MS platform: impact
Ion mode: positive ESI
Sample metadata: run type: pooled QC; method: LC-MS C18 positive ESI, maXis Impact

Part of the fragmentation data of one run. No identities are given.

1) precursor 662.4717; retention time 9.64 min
mz,intensity
85.1057,13
89.0630,9
99.0845,4
117.0955,14
133.0909,13
141.1664,5
175.1354,8
177.1159,7
233.1788,4
309.2803,5
311.3015,9
389.2314,5
658.7722,28
659.1068,100
659.4422,80
659.7744,32
660.1083,15
660.4448,7

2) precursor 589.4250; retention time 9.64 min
mz,intensity
85.1063,27
102.0735,30
103.0782,25
117.0941,33
133.0887,55
175.1354,36
177.1142,47
233.1784,26
379.2503,26
389.2549,30
447.2947,30
475.2921,25
586.0553,27
586.4019,35
586.7253,34
587.4064,42
587.4510,83
587.5502,100

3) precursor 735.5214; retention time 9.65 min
mz,intensity
85.1048,25
89.0636,47
99.0851,33
117.0958,49
133.0901,48
141.1676,23
144.0823,24
157.1235,23
166.0936,31
175.1374,36
177.1154,59
233.1775,20
349.1875,24
732.1504,82
732.4854,100
732.8192,62
733.1561,35
733.5006,19

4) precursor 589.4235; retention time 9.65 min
mz,intensity
71.0920,1
85.1041,1
89.0640,3
117.0944,2
133.0897,3
175.1361,2
177.1217,2
379.2488,3
429.2929,1
447.2900,2
505.3365,1
563.3768,2
586.3853,1
586.4503,1
587.3837,1
587.4329,4
587.5482,5
589.4153,100

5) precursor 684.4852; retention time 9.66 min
mz,intensity
89.0638,15
117.0948,29
133.0905,34
141.1678,23
175.1368,33
177.1165,19
389.2551,24
393.2112,13
411.2522,15
447.2940,27
505.3391,16
563.3762,26
597.9503,15
621.4167,24
658.7643,21
659.1078,33
679.4632,19
682.7819,100

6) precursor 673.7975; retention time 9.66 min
mz,intensity
99.0860,40
115.0794,29
117.0938,69
133.0898,64
157.1269,31
175.1376,41
177.1155,30
313.1983,41
389.2469,60
447.2867,61
476.2980,36
505.3294,49
506.3417,30
563.3748,39
621.4224,31
670.4705,100
670.9764,36
671.4696,42

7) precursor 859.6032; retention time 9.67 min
mz,intensity
117.0956,77
141.1674,41
157.1082,100
175.1373,53
186.1286,54
233.1791,66
361.2248,45
389.2534,73
447.2921,72
477.3023,39
505.3340,53
563.3771,84
593.3895,56
621.4196,43
651.4296,56
709.4630,54
767.5159,45
779.5342,43

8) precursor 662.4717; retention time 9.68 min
mz,intensity
85.1067,6
89.0654,4
117.0957,5
133.0903,7
141.1671,5
175.1342,3
177.1167,4
199.2091,3
311.2943,5
389.2530,4
505.3341,3
644.1063,4
658.7750,25
659.1072,100
659.4431,82
659.7740,37
660.1136,16
660.4417,10

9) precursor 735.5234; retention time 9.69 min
mz,intensity
85.1057,17
87.0484,18
89.0641,27
117.0955,62
133.0896,52
141.1679,35
147.1046,18
151.0899,21
157.1257,21
166.0939,25
177.1163,34
221.1390,21
731.8179,29
732.1506,62
732.4843,100
732.8173,37
733.4961,44
733.5325,39

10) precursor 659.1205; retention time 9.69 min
mz,intensity
85.1047,48
115.0783,40
117.0946,100
141.1692,43
157.1069,41
175.1346,57
177.1149,45
331.2085,47
389.2510,73
425.2614,61
445.2764,46
447.2914,82
448.3006,42
505.3352,83
512.3268,50
563.3789,42
621.4192,67
657.4966,46

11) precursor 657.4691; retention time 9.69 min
mz,intensity
99.0850,18
117.0957,41
133.0889,27
141.1670,17
175.1362,20
389.2547,22
447.2975,23
505.3353,23
563.3756,23
621.4180,19
653.7660,18
654.0995,72
654.4430,100
654.7731,59
654.9588,48
655.1020,34
655.4556,39
655.9630,21

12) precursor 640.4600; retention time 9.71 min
mz,intensity
89.0642,70
117.0946,64
133.0893,81
141.1679,35
157.1256,45
175.1379,61
186.1273,37
283.2686,43
311.2967,59
313.1981,38
389.2560,100
432.2710,46
447.2976,64
490.3154,48
505.3359,57
563.3880,37
638.7556,80
638.9127,42

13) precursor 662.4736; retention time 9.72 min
mz,intensity
71.0901,4
85.1066,10
89.0648,6
117.0939,9
133.0897,7
141.1670,4
177.1182,6
233.1794,5
311.2974,8
621.4198,5
658.7713,32
659.1086,89
659.2441,4
659.3342,4
659.4430,100
659.7768,48
660.1129,16
660.4448,10

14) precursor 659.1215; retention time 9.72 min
mz,intensity
85.1056,27
117.0968,79
133.0890,100
141.1671,42
157.1273,34
173.1027,31
175.1351,32
177.1167,39
363.2002,34
389.2478,41
425.2640,27
447.2937,62
454.2822,26
483.3048,32
505.3268,28
621.4152,47
655.4498,35
655.9591,33

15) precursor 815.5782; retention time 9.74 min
mz,intensity
99.0855,37
117.0953,79
141.1679,31
157.1103,25
157.1263,31
175.1371,100
186.1280,39
233.1794,42
331.2189,22
389.2560,49
447.2954,75
505.3302,68
563.3748,49
621.4207,63
679.4554,64
735.5087,27
737.4985,39
795.5485,25

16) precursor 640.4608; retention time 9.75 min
mz,intensity
85.1069,24
89.0641,24
99.0860,26
115.0794,29
117.0953,50
133.0898,28
141.1669,29
175.1373,48
177.1150,32
311.2958,32
374.2279,27
389.2548,45
447.2891,23
505.3342,40
563.3745,26
621.4120,27
638.6026,25
638.7529,100

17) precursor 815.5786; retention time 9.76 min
mz,intensity
99.0855,36
115.0788,32
117.0951,100
141.1671,32
157.1105,32
175.1365,79
186.1284,57
233.1790,48
389.2538,74
447.2955,92
505.3362,88
563.3764,97
564.3811,33
621.4189,100
679.4603,84
737.5048,66
738.5056,36
795.5480,47

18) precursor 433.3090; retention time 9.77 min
mz,intensity
164.9887,20
179.0050,44
180.9837,33
183.0009,16
195.0000,52
196.9790,19
197.0149,100
198.0152,20
198.9945,52
210.9934,29
213.0099,92
214.0103,16
214.9896,50
229.0041,91
233.0010,19
247.0154,25
267.0933,32
281.1084,17

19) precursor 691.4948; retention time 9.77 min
mz,intensity
87.0489,16
89.0648,36
115.0798,19
117.0946,55
133.0915,63
141.1703,15
157.1274,21
233.1803,19
447.2874,17
451.2546,15
535.3460,16
679.4711,15
688.1260,51
688.4637,100
688.5205,19
688.7930,58
689.1207,40
689.4957,19

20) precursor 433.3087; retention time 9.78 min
mz,intensity
164.9896,17
179.0049,38
180.9836,31
182.9991,19
194.9990,51
196.9827,15
197.0150,100
198.0159,18
198.9943,58
210.9936,28
213.0092,99
214.0113,24
214.9881,45
229.0045,80
230.0043,19
233.0002,22
247.0154,35
267.0917,29

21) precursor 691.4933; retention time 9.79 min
mz,intensity
89.0645,20
117.0953,44
133.0910,43
157.1269,38
175.1364,19
177.1164,22
233.1771,24
389.2417,24
447.2986,19
505.3210,18
679.4634,23
687.7996,19
688.1245,66
688.4657,100
688.7927,45
689.1253,23
689.4570,37
689.5287,29

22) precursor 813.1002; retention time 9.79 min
mz,intensity
117.0949,100
157.1087,33
157.1261,27
175.1375,62
186.1277,42
233.1800,40
389.2545,57
447.2966,72
505.3355,69
563.3813,67
621.4212,56
622.4238,24
679.4590,54
680.4713,26
737.4937,40
795.5500,29
809.5536,36
810.0629,24

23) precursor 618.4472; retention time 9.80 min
mz,intensity
117.0953,9
133.0891,7
233.1761,5
389.2540,6
393.9751,14
413.9790,8
415.9740,10
455.9873,11
457.9817,5
475.9937,9
477.9905,25
540.0078,47
558.0161,19
614.7462,22
615.0793,100
615.4171,71
615.7518,33
616.0828,9

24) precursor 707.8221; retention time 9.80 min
mz,intensity
87.0485,12
99.0858,22
117.0956,30
133.0907,21
141.1687,18
175.1371,17
177.1150,18
233.1787,13
389.2509,17
447.2945,25
469.2917,16
505.3354,20
556.3588,12
563.3798,24
621.4180,18
679.4607,14
705.4946,100
705.9971,64

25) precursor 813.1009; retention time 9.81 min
mz,intensity
117.0949,79
157.1080,40
157.1264,38
175.1370,73
186.1272,63
233.1772,49
331.2145,41
389.2534,90
447.2928,100
505.3340,88
563.3748,69
621.4175,74
622.4236,34
679.4610,74
737.5013,55
795.5432,39
809.0563,35
809.5587,70

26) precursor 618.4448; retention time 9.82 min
mz,intensity
117.0946,11
133.0903,6
177.1107,5
289.9457,6
351.9641,5
393.9709,14
413.9811,9
415.9676,8
455.9868,8
475.9926,13
477.9877,25
540.0066,69
558.0167,21
614.7473,23
615.0826,100
615.4176,86
615.7487,29
616.0867,14

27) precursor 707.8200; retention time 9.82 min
mz,intensity
85.1061,16
99.0849,16
117.0951,29
133.0900,22
141.1671,17
175.1358,17
177.1173,19
331.2100,16
389.2557,18
393.2133,12
447.2968,21
505.3340,19
563.3816,16
621.4155,20
679.4614,16
683.4117,13
705.4967,100
705.9963,52

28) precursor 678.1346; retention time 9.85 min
mz,intensity
87.0495,13
99.0853,10
117.0954,25
133.0892,18
157.1263,8
175.1363,10
177.1169,9
186.1285,7
331.2079,7
389.2517,11
447.2941,17
505.3359,15
563.3764,9
621.4166,9
653.4083,9
674.7928,8
675.6885,8
676.4755,100

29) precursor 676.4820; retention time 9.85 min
mz,intensity
99.0860,12
117.0949,24
133.0904,11
157.1253,9
175.1354,17
177.1175,9
186.1283,10
389.2512,11
425.2679,9
447.2964,17
505.3323,9
563.3768,12
673.1119,15
673.4469,52
673.7797,43
674.1140,35
674.4487,16
676.4738,100

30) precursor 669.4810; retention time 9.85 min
mz,intensity
85.1056,38
87.0477,38
89.0641,23
115.0800,24
117.0964,67
133.0904,100
141.1676,39
144.0810,30
175.1364,46
177.1169,50
311.2968,64
447.2878,24
454.2780,23
461.2771,31
505.3452,28
621.4160,23
649.0980,23
667.6321,26

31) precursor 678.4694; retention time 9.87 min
mz,intensity
99.0851,7
117.0943,15
133.0916,10
157.1269,6
175.1359,9
177.1151,10
186.1296,7
389.2529,17
421.2447,7
438.2916,7
447.2949,12
454.2834,9
483.3080,7
505.3303,10
512.3260,8
563.3764,13
621.4218,10
676.4750,100

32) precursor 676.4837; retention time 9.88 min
mz,intensity
117.0958,13
133.0895,13
175.1376,16
177.1169,10
389.2528,9
447.2951,23
454.2880,10
505.3339,10
563.3759,10
595.3667,9
621.4202,11
672.7764,9
673.1141,24
673.4487,57
673.7808,60
674.1183,42
674.4551,19
676.4757,100

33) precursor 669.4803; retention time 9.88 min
mz,intensity
85.1056,53
99.0854,30
117.0957,100
133.0884,51
141.1684,37
157.1282,34
175.1364,61
177.1185,45
221.1614,30
233.1783,28
311.2987,66
389.2499,34
447.2940,35
505.3296,32
621.4100,31
648.7693,28
649.1039,49
667.4041,28

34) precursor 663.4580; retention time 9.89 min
mz,intensity
87.0495,24
99.0850,36
117.0953,61
133.0898,41
157.1082,23
157.1261,27
175.1371,40
177.1150,27
186.1272,22
311.2958,26
389.2522,27
432.2715,22
447.2931,58
461.2942,23
505.3376,50
609.3802,24
621.4169,27
661.4698,100

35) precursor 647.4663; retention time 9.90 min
mz,intensity
89.0650,19
99.0854,21
117.0941,45
133.0903,28
157.1267,23
175.1376,22
313.1996,16
389.2524,21
419.2633,17
447.2965,29
505.3377,21
563.3813,24
644.0977,50
644.4307,100
644.7690,44
645.0972,20
645.4393,22
645.4959,25

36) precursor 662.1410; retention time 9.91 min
mz,intensity
89.0648,16
99.0845,16
117.0961,34
133.0898,20
175.1392,24
374.2272,16
389.2514,19
432.2724,15
435.2582,14
447.2957,20
461.2953,15
505.3314,21
563.3802,17
621.4182,25
658.7744,100
659.1087,99
659.4445,50
659.7735,23

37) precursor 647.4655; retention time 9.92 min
mz,intensity
108.0894,16
117.0954,40
157.1256,20
175.1379,22
177.1162,16
233.1800,21
331.2095,16
380.2484,18
389.2528,22
410.2594,21
447.2961,37
468.3023,22
563.3799,17
621.4257,22
644.0958,52
644.4327,100
644.7646,50
645.4987,34

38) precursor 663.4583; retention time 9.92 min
mz,intensity
87.0483,18
115.0801,17
117.0945,29
133.0919,22
157.1262,21
175.1337,21
311.2978,32
331.2110,22
389.2516,23
409.2701,16
432.2779,19
447.2967,37
461.2929,20
505.3359,24
563.3800,25
609.3862,18
621.4172,22
661.4719,100

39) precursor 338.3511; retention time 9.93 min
mz,intensity
81.0766,33
83.0918,44
93.0763,69
95.0866,40
97.0675,33
97.1052,51
100.0807,100
111.0857,38
114.0955,83
121.1052,41
135.1207,64
139.1511,43
149.1331,55
303.3003,37
321.3219,56

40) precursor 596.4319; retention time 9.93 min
mz,intensity
117.0968,63
133.0916,75
141.1668,38
310.3117,100
311.3151,52
313.2039,47
505.3323,45
594.4141,49
594.7365,52

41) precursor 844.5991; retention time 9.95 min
mz,intensity
117.0954,89
157.1094,30
157.1264,45
175.1369,54
186.1273,42
233.1793,39
389.2545,67
447.2934,100
448.3005,26
505.3380,84
563.3785,52
621.4192,69
679.4619,73
680.4662,28
737.4985,62
738.5028,26
795.5441,33
808.0010,81

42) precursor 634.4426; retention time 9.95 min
mz,intensity
117.0958,21
133.0918,16
157.1071,11
157.1274,10
175.1362,22
313.2027,9
389.2552,13
405.2461,9
425.2899,13
447.2942,20
460.3031,10
463.2813,9
505.3354,15
563.3760,21
621.4150,9
631.4269,9
631.6573,14
632.4470,100

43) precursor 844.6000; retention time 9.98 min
mz,intensity
99.0847,44
117.0957,66
157.1097,46
157.1229,46
175.1378,51
186.1274,57
215.1499,39
233.1769,43
389.2522,61
447.2938,91
505.3363,80
563.3751,98
621.4209,100
679.4607,71
737.5067,60
790.5242,38
795.5428,55
808.0039,61

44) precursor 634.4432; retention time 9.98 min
mz,intensity
99.0854,12
117.0956,25
133.0919,17
157.1265,13
175.1361,21
313.1964,10
388.2438,13
389.2536,23
405.2477,15
409.2764,13
447.2924,28
463.2870,10
504.3311,12
505.3371,15
563.3755,24
621.4169,13
631.4363,12
632.4507,100

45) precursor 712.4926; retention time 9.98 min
mz,intensity
89.0640,49
99.0860,59
117.0953,100
144.0787,52
157.1252,62
175.1368,48
177.1175,48
186.1295,44
389.2443,58
447.2936,89
476.2972,44
505.3285,68
534.3367,59
563.3708,65
621.4175,79
679.4617,81
697.4457,51
709.4666,62

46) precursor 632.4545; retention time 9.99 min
mz,intensity
117.0954,27
133.0895,35
157.1075,23
157.1245,17
175.1365,21
389.2542,30
405.2493,19
446.2853,18
447.2939,42
505.3359,24
563.3781,18
579.3730,16
621.4111,22
629.4227,71
629.7580,89
630.0874,49
630.4263,39
632.4454,100

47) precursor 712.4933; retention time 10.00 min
mz,intensity
89.0618,35
99.0859,54
117.0949,100
133.0898,55
157.1255,36
175.1382,38
177.1157,72
233.1772,34
349.1881,35
380.2477,36
389.2583,46
447.2950,72
476.2991,45
505.3282,57
563.3645,59
621.4208,43
679.4613,36
697.4337,32

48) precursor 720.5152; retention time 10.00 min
mz,intensity
85.1064,36
89.0647,44
117.0958,100
133.0902,42
141.1676,54
175.1357,40
177.1155,50
294.2127,39
387.2320,37
393.2141,41
563.3782,50
679.4561,42
697.4705,79
697.7996,82
698.1324,40
717.4794,37
718.1436,36
718.4767,45

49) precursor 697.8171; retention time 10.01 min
mz,intensity
87.0499,49
89.0655,36
117.0959,100
133.0901,49
141.1671,41
157.1265,33
173.1012,36
175.1358,36
177.1158,53
389.2516,42
424.2693,37
447.2938,41
461.2890,36
475.8104,34
505.3288,36
607.4041,41
679.4601,79
695.4495,43

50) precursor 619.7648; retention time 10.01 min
mz,intensity
117.0953,13
389.2532,10
393.9701,28
413.9812,11
415.9768,26
424.2708,11
447.2948,16
455.9903,15
475.9928,14
477.9874,30
505.3365,14
540.0045,100
541.0073,10
558.0157,30
563.3713,16
593.3919,9
617.4641,24
617.9421,11

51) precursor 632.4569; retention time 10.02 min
mz,intensity
117.0953,14
133.0898,7
175.1372,12
347.2033,11
389.2537,11
409.2646,9
417.2730,10
446.2895,7
447.2921,20
475.3037,7
505.3359,11
563.3751,19
629.0841,15
629.4232,100
629.7581,65
630.0928,59
630.4247,25
632.4476,86

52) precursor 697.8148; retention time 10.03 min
mz,intensity
99.0856,46
117.0956,100
133.0900,59
175.1362,45
177.1180,42
233.1793,33
272.2013,31
389.2487,44
403.2444,34
425.2610,28
447.2932,64
454.2851,37
483.3047,33
505.3352,47
541.3497,32
563.3928,37
621.4221,52
679.4623,42

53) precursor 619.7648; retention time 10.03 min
mz,intensity
117.0945,10
175.1369,10
331.9566,9
393.9708,19
413.9791,9
415.9723,12
419.2656,14
447.2979,17
455.9883,15
475.9969,18
477.9915,41
505.3407,10
540.0079,100
541.0090,14
558.0165,39
563.3809,8
617.4553,32
617.9458,16

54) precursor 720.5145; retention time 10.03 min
mz,intensity
85.1076,3
117.0955,3
133.0910,3
141.1685,5
175.1377,3
177.1149,2
272.2000,2
389.2533,2
447.2900,2
498.3119,2
697.4649,4
697.8021,4
698.1432,5
717.1390,2
717.4730,3
717.8036,2
718.4752,2
720.5040,100

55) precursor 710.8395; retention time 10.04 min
mz,intensity
99.0852,28
117.0949,34
175.1364,45
380.2511,20
389.2489,38
409.2697,19
447.2895,36
476.2954,19
505.3341,28
563.3696,26
621.4106,42
679.4516,37
707.1337,27
707.4703,90
707.8067,100
708.1375,87
708.4676,37
708.8011,21

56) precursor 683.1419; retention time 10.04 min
mz,intensity
89.0640,36
99.0861,57
108.0915,36
117.0954,100
133.0896,38
141.1692,46
151.0862,34
157.1263,60
175.1360,62
233.1765,39
389.2530,55
439.2823,33
447.2881,35
505.3310,43
563.3815,33
621.4209,32
679.4598,45
680.4677,33

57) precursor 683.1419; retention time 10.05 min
mz,intensity
89.0645,45
99.0857,66
115.0817,60
117.0947,100
133.0900,46
157.1265,71
175.1346,62
177.1179,74
389.2545,67
403.2507,51
447.2935,100
461.2946,46
461.7896,46
490.3162,50
505.3314,45
597.9518,46
621.4182,62
679.4590,90

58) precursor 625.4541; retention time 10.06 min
mz,intensity
393.9736,4
413.9792,3
477.9933,4
540.0068,11
558.0135,4
622.0301,100
623.0319,23

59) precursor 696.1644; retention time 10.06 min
mz,intensity
115.0806,15
117.0944,32
133.0914,23
157.1230,14
175.1372,20
233.1786,17
438.2896,15
447.2926,30
483.3058,19
505.3360,15
563.3748,24
621.4257,19
679.4645,21
692.4582,21
692.7945,67
693.1321,100
693.4637,57
693.7955,14

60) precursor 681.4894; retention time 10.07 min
mz,intensity
99.0858,25
117.0957,40
133.0902,17
157.1269,19
175.1372,24
177.1169,17
377.2198,19
389.2512,36
447.2929,38
505.3397,33
548.3568,21
563.3890,18
677.9783,40
678.1204,71
678.4526,100
678.7913,65
679.1286,29
679.4583,66

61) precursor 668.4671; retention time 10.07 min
mz,intensity
89.0644,48
99.0857,50
108.0912,39
117.0953,100
133.0888,44
157.1266,38
175.1353,57
311.2971,58
395.2585,34
419.2595,33
438.2891,36
447.2912,55
489.3269,37
491.3210,32
505.3387,54
593.3890,35
621.4218,47
665.4509,39

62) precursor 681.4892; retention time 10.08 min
mz,intensity
89.0653,21
99.0855,21
115.0793,25
117.0947,41
389.2522,22
432.2642,23
447.2926,32
461.2954,24
490.3163,21
505.3369,21
563.3722,27
621.4167,26
677.9895,19
678.1191,73
678.4564,100
678.7909,58
679.1241,31
679.4592,64

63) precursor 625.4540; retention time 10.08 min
mz,intensity
455.9870,3
540.0073,12
558.0209,5
622.0301,100
623.0320,29

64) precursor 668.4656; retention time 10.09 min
mz,intensity
89.0642,54
115.0791,55
117.0950,90
133.0895,72
157.1253,43
175.1375,100
177.1140,48
233.1776,70
311.2991,65
331.2132,43
352.2158,52
371.2416,44
389.2494,75
447.2901,69
505.3330,45
563.3833,65
623.3983,45
665.4523,51

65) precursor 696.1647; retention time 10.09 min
mz,intensity
117.0960,27
133.0909,18
141.1664,17
175.1368,16
177.1179,15
272.1956,14
351.2341,14
403.2306,17
447.2959,19
505.3359,18
563.3783,13
621.4161,20
679.4550,20
692.4659,27
692.7942,100
693.1275,89
693.4641,45
693.8019,35

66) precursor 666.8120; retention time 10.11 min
mz,intensity
99.0852,26
117.0941,28
133.0898,22
157.1073,29
157.1252,27
175.1378,32
388.2428,23
389.2508,25
447.2934,38
497.3185,29
505.3369,27
563.3812,20
621.4124,21
663.1078,20
663.4436,100
663.7795,78
664.1131,65
664.4445,36

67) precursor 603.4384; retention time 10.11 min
mz,intensity
117.0944,34
133.0912,20
141.1695,23
175.1392,15
389.2509,18
431.2849,24
433.2784,21
447.3005,19
460.3066,17
505.3329,21
600.0753,100
600.4068,64
600.4879,17
600.7432,45
601.0766,29
601.4243,26
601.4709,40
601.5266,23

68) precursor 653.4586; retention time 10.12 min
mz,intensity
99.0855,59
108.0899,43
117.0959,81
133.0894,65
137.1099,33
141.1655,33
157.1260,56
175.1363,77
233.1774,58
313.1990,32
317.1961,32
389.2536,72
447.2942,100
460.3015,32
505.3387,51
521.3248,34
563.3798,66
651.4235,32

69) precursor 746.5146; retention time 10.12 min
mz,intensity
99.0853,25
117.0952,51
133.0900,32
141.1696,34
157.1252,34
175.1364,39
265.1928,22
389.2438,21
419.2620,23
447.2795,45
460.2997,18
505.3233,23
563.3657,26
679.4638,26
742.5069,31
743.0207,100
743.5231,63
744.0190,21

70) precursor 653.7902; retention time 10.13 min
mz,intensity
89.0650,36
115.0786,49
117.0956,100
133.0885,46
141.1698,29
157.1282,38
175.1356,34
347.2058,29
359.2273,37
388.2449,31
389.2535,54
433.2766,44
446.2868,31
447.3000,60
505.3297,34
563.3786,60
579.3800,45
621.4181,34

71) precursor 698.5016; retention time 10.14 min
mz,intensity
85.1076,23
117.0955,52
133.0928,24
141.1678,100
177.1154,31
233.1773,26
257.2478,21
272.2012,28
331.2166,34
389.2550,24
447.2867,27
461.2750,24
483.3016,21
628.9086,23
653.7761,21
678.4606,31
679.4769,31
682.7866,30

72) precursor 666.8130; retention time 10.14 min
mz,intensity
117.0972,29
133.0900,21
175.1358,32
186.1254,18
233.1776,17
389.2540,27
391.2329,21
409.2710,19
447.2940,41
497.3238,17
505.3387,22
563.3773,25
565.3551,17
621.4213,17
663.4457,85
663.7794,100
664.1157,56
664.4493,32

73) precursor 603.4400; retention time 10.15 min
mz,intensity
117.0948,31
175.1400,19
389.2469,19
395.2707,20
431.2882,17
433.2773,17
447.2818,25
491.3197,20
505.3315,23
563.3787,16
600.0739,84
600.4006,76
600.4818,44
600.7375,100
601.0766,24
601.4200,20
601.4698,49
601.5269,33

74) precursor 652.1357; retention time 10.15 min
mz,intensity
117.0947,54
141.1685,20
157.1257,18
175.1362,28
380.2518,22
389.2528,41
447.2917,35
475.3088,19
504.3281,23
505.3341,35
563.3785,31
621.4155,27
637.4114,19
648.4517,22
648.7663,63
649.1063,100
649.4373,46
649.7786,22
